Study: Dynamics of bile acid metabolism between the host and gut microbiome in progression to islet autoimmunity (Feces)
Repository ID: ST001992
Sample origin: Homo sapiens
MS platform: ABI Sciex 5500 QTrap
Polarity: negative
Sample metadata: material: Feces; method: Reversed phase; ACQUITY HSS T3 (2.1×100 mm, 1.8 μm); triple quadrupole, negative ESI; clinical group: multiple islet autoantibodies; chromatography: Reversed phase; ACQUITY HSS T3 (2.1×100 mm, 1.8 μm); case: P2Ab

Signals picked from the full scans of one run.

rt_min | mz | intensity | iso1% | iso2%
8.67 | 80.005 | 6.1e3 | - | -
8.79 | 74.002 | 1.1e2 | - | -
8.87 | 371.200 | 2.0e5 | - | -
8.92 | 387.201 | 1.8e4 | - | -
9.21 | 123.100 | 2.5e6 | - | -
9.21 | 371.200 | 1.6e4 | - | -
9.23 | 375.300 | 3.3e2 | - | -
9.31 | 74.004 | 4.4e3 | - | -
9.35 | 371.200 | 9.4e3 | - | -
9.42 | 74.005 | 2.1e2 | - | -
9.72 | 375.300 | 5.6e3 | - | -
9.73 | 375.301 | 4.5e3 | - | -
9.84 | 74.004 | 6.4e1 | - | -
9.96 | 74.004 | 9.0e1 | - | -
10.02 | 389.200 | 2.0e4 | - | -
10.04 | 391.304 | 3.5e4 | - | -
10.09 | 375.301 | 2.0e2 | - | -
10.10 | 74.005 | 6.0e2 | - | -
10.11 | 124.002 | 3.3e2 | - | -
10.34 | 74.005 | 1.0e3 | - | -
10.38 | 389.200 | 1.8e4 | - | -
10.46 | 391.304 | 1.5e4 | - | -
10.46 | 391.300 | 1.4e4 | - | -
10.56 | 124.002 | 2.5e2 | - | -
10.58 | 389.200 | 3.1e5 | - | -
10.60 | 375.301 | 3.3e2 | - | -
10.67 | 395.300 | 8.4e3 | - | -
10.82 | 391.300 | 3.3e4 | - | -
10.83 | 391.304 | 3.3e4 | - | -
10.83 | 391.305 | 3.3e4 | - | -
10.94 | 343.200 | 4.2e3 | - | -
11.16 | 395.300 | 1.3e5 | - | -
11.18 | 391.300 | 2.2e5 | - | -
11.18 | 391.303 | 2.1e5 | - | -
11.18 | 391.305 | 2.0e5 | - | -
11.20 | 74.002 | 8.3e1 | - | -
11.24 | 347.100 | 2.6e3 | - | -
11.24 | 343.200 | 3.8e2 | - | -
11.44 | 74.002 | 5.2e1 | - | -
11.50 | 74.002 | 6.3e1 | - | -
